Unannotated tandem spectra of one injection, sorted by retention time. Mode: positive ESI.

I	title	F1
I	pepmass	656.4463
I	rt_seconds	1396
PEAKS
656.446 : 100
654.460 : 1
625.439 : 1
310.282 : 1
309.279 : 2
307.264 : 2

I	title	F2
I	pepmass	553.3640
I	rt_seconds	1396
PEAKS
553.363 : 100
551.380 : 1
339.327 : 2

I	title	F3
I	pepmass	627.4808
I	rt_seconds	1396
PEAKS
627.480 : 100
625.940 : 31
625.500 : 1
625.438 : 33
596.417 : 1

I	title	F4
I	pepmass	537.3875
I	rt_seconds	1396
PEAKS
537.386 : 100
536.881 : 2
536.377 : 3

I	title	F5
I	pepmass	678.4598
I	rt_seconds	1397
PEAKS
678.460 : 100
676.950 : 1
676.469 : 1
643.440 : 1
611.414 : 1
310.283 : 1
309.280 : 3
308.266 : 1
307.265 : 2

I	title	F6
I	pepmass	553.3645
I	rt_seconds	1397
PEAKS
553.364 : 100
551.385 : 1
339.326 : 2

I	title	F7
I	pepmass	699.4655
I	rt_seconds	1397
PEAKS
699.466 : 100
697.958 : 1
697.523 : 11
697.446 : 1
665.954 : 2
665.451 : 2
664.446 : 1
634.432 : 2
633.429 : 1
323.259 : 2
310.283 : 1
309.279 : 4
307.264 : 3
226.951 : 1

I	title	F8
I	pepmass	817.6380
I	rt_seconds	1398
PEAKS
817.637 : 100
816.069 : 1
815.583 : 7
815.074 : 2
678.965 : 2
226.951 : 2

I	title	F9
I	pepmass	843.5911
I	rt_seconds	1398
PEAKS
843.592 : 100
841.603 : 1
841.549 : 1
173.155 : 1

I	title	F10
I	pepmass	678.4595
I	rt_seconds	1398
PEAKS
678.460 : 100
676.473 : 1
676.446 : 1
611.416 : 1
310.284 : 1
309.280 : 3
308.268 : 1
307.264 : 2
95.086 : 1

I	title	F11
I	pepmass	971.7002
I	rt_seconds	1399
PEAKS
971.700 : 100
969.687 : 1
689.445 : 1
309.280 : 1
226.954 : 1
90.976 : 1

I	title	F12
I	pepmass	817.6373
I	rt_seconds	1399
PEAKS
817.638 : 100
815.587 : 6

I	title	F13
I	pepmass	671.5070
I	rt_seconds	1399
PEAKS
671.507 : 100
669.968 : 13
669.466 : 14
668.964 : 1
635.434 : 1
323.257 : 1
309.280 : 2

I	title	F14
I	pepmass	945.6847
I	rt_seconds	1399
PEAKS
945.685 : 100
943.646 : 3
810.670 : 1
809.668 : 2

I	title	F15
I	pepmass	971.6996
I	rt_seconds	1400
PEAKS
971.700 : 100
771.520 : 1
689.445 : 1
309.279 : 1

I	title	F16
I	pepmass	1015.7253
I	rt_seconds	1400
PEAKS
1015.725 : 100
815.548 : 1
805.490 : 1
734.473 : 1
733.470 : 1
309.279 : 1
227.199 : 1

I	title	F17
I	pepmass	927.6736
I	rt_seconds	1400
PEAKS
927.674 : 100
645.415 : 1

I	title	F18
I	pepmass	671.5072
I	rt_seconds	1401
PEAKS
671.507 : 100
669.966 : 11
669.465 : 12
634.934 : 1
309.279 : 1

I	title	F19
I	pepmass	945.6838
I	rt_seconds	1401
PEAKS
945.684 : 100
943.648 : 7
810.668 : 1
809.666 : 2
226.951 : 1

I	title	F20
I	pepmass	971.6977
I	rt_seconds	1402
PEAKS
971.698 : 100
771.523 : 1
761.465 : 1
689.444 : 1
309.279 : 1
227.200 : 1

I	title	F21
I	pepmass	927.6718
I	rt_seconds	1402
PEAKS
927.672 : 100
645.418 : 1

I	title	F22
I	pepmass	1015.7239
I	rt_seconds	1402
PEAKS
1015.724 : 100
815.549 : 1
805.489 : 1
733.469 : 1
309.279 : 1
227.201 : 1

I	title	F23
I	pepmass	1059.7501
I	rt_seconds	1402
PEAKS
1059.750 : 100
989.711 : 1
860.576 : 1
859.572 : 2
850.521 : 1
849.516 : 1
778.498 : 1
777.494 : 3
227.201 : 1

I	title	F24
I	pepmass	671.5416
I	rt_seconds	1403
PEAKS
671.541 : 100
669.966 : 4
669.464 : 4

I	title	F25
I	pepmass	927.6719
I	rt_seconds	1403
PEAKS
927.672 : 100
645.415 : 1

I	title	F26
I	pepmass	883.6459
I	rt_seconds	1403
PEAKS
883.646 : 100

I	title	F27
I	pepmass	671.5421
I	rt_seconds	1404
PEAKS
671.542 : 100
669.966 : 2
669.463 : 2

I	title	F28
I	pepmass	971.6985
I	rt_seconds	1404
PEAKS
971.698 : 100
689.443 : 1

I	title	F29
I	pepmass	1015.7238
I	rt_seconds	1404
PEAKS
1015.725 : 100
819.508 : 1
815.548 : 1
805.491 : 1
734.468 : 1
733.469 : 1
309.278 : 1
227.200 : 1

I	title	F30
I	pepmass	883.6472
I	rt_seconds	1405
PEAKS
883.647 : 100
601.391 : 1

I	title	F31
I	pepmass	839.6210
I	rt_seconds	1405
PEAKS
839.621 : 100
226.952 : 1

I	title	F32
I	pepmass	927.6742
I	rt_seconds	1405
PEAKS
927.673 : 100
727.494 : 1
645.419 : 1

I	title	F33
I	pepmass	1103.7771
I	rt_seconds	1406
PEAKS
1103.778 : 100
1101.763 : 1
904.606 : 1
903.601 : 3
893.543 : 1
822.527 : 2
821.522 : 4

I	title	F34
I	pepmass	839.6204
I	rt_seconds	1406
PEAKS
839.622 : 100
226.951 : 1

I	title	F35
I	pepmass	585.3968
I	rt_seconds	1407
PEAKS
585.397 : 100
583.490 : 1
582.919 : 1
553.361 : 1
309.281 : 1
227.201 : 1

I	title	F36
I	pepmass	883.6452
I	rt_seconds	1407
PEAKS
883.648 : 100

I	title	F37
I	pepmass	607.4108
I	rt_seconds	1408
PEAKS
607.411 : 100
605.476 : 1
605.425 : 2
576.388 : 1
575.880 : 1
575.378 : 1
572.388 : 1
309.280 : 1
227.202 : 3

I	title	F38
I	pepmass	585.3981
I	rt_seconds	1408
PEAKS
585.397 : 100
583.490 : 1
583.412 : 1
582.917 : 1
553.363 : 1
309.279 : 1
227.201 : 1

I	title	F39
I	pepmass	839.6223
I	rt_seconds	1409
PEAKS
839.622 : 100
226.952 : 1
90.977 : 1

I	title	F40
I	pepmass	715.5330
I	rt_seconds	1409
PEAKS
715.533 : 100
713.993 : 4
713.491 : 4
678.962 : 1
309.281 : 1

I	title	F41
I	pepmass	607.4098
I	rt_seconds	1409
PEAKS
607.410 : 100
605.476 : 1
605.423 : 1
604.928 : 1
575.879 : 1
575.378 : 1
310.283 : 1
309.279 : 2
228.206 : 1
227.201 : 3

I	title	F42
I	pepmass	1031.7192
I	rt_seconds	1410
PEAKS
1031.720 : 25
1029.707 : 6
891.591 : 11
890.588 : 44
889.585 : 88
875.598 : 11
874.593 : 48
873.590 : 100
801.532 : 10
773.501 : 14
701.479 : 12
613.426 : 8
569.401 : 9
525.376 : 11
505.262 : 7
481.349 : 12
417.209 : 6
413.252 : 6
373.182 : 8
329.156 : 13
285.131 : 7
271.152 : 13
257.136 : 10
241.105 : 7
227.125 : 7
214.117 : 6
200.102 : 6
197.078 : 6

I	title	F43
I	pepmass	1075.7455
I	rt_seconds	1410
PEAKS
1075.746 : 50
935.615 : 13
934.615 : 45
933.611 : 96
919.621 : 17
918.619 : 49
917.616 : 100
845.557 : 10
818.528 : 10
817.527 : 20
746.509 : 8
745.506 : 19
701.481 : 9
657.452 : 7
613.429 : 11
569.401 : 14
525.375 : 14
417.210 : 8
373.183 : 11
329.157 : 13
315.178 : 8
301.162 : 9
271.152 : 25
257.135 : 11
227.125 : 9
214.118 : 9
200.101 : 11
110.034 : 8

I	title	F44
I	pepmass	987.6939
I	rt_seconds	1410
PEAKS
987.693 : 17
847.563 : 12
846.561 : 40
845.558 : 88
831.569 : 13
830.567 : 45
829.563 : 100
757.508 : 8
730.478 : 6
729.474 : 12
657.451 : 10
569.401 : 8
525.376 : 8
482.355 : 6
481.350 : 11
461.235 : 7
417.209 : 8
413.251 : 7
373.183 : 11
369.226 : 6
329.157 : 13
301.125 : 6
285.131 : 15
272.122 : 7
271.152 : 9
257.136 : 8
242.112 : 7
241.104 : 6

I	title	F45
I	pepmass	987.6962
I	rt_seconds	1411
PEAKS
987.695 : 21
941.687 : 6
847.566 : 11
846.564 : 44
845.559 : 92
831.569 : 14
830.567 : 46
829.564 : 100
757.504 : 8
729.474 : 13
657.454 : 11
569.403 : 9
525.375 : 10
481.350 : 12
461.236 : 7
417.210 : 8
373.184 : 12
369.226 : 8
329.158 : 16
301.126 : 8
285.132 : 15
272.123 : 10
271.152 : 13
257.136 : 12
242.113 : 9
241.105 : 7
213.111 : 6
200.101 : 7

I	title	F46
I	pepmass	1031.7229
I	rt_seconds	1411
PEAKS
1031.719 : 27
891.592 : 14
890.588 : 45
889.585 : 89
875.597 : 15
874.593 : 49
873.590 : 100
801.534 : 9
773.501 : 15
701.481 : 14
657.454 : 7
613.428 : 8
569.402 : 9
525.376 : 11
505.261 : 6
481.350 : 8
461.236 : 7
417.210 : 7
413.251 : 6
373.183 : 10
329.157 : 14
285.131 : 7
272.123 : 8
271.152 : 16
257.136 : 9
214.118 : 7
200.103 : 8
197.079 : 7

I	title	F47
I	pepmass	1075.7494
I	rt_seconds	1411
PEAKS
1075.745 : 43
935.619 : 12
934.615 : 48
933.611 : 85
919.622 : 16
918.619 : 47
917.616 : 100
845.559 : 12
818.531 : 9
817.528 : 17
746.511 : 9
745.507 : 16
657.455 : 10
613.428 : 11
569.402 : 11
525.375 : 10
481.349 : 8
461.237 : 7
417.209 : 7
373.184 : 9
329.157 : 9
301.163 : 8
271.152 : 20
257.136 : 9
227.126 : 8
214.118 : 8
200.102 : 8
199.094 : 7

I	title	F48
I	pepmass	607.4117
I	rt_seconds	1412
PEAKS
607.410 : 100
605.475 : 1
605.423 : 2
604.931 : 1
575.878 : 1
575.377 : 2
355.069 : 1
309.279 : 1
228.204 : 1
227.201 : 3

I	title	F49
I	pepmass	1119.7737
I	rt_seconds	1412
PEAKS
1119.772 : 72
979.645 : 13
978.640 : 45
977.637 : 88
963.649 : 17
962.646 : 51
961.642 : 100
890.584 : 7
889.583 : 13
875.569 : 9
862.558 : 12
861.555 : 22
790.535 : 12
789.531 : 20
745.506 : 9
717.473 : 7
701.481 : 8
657.454 : 13
613.426 : 11
569.402 : 13
525.375 : 9
373.184 : 9
315.178 : 8
271.152 : 19
257.136 : 12
227.126 : 8
214.118 : 10
200.102 : 9

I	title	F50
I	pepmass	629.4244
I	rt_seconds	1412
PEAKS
629.424 : 100
627.517 : 1
627.429 : 1
626.945 : 1
549.855 : 1
549.349 : 1
309.280 : 2
228.206 : 1
227.202 : 2

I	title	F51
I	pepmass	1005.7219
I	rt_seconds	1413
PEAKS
1005.722 : 100
1003.717 : 2
1002.713 : 1
797.501 : 1
725.480 : 2
309.280 : 2
199.135 : 1

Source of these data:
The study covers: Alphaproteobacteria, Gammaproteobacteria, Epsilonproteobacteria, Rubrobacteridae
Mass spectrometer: maXis
Sample: method: C18 reversed phase, positive ESI, maXis QToF; material: bacterial cells; extract: acetone extract of biomass
Title: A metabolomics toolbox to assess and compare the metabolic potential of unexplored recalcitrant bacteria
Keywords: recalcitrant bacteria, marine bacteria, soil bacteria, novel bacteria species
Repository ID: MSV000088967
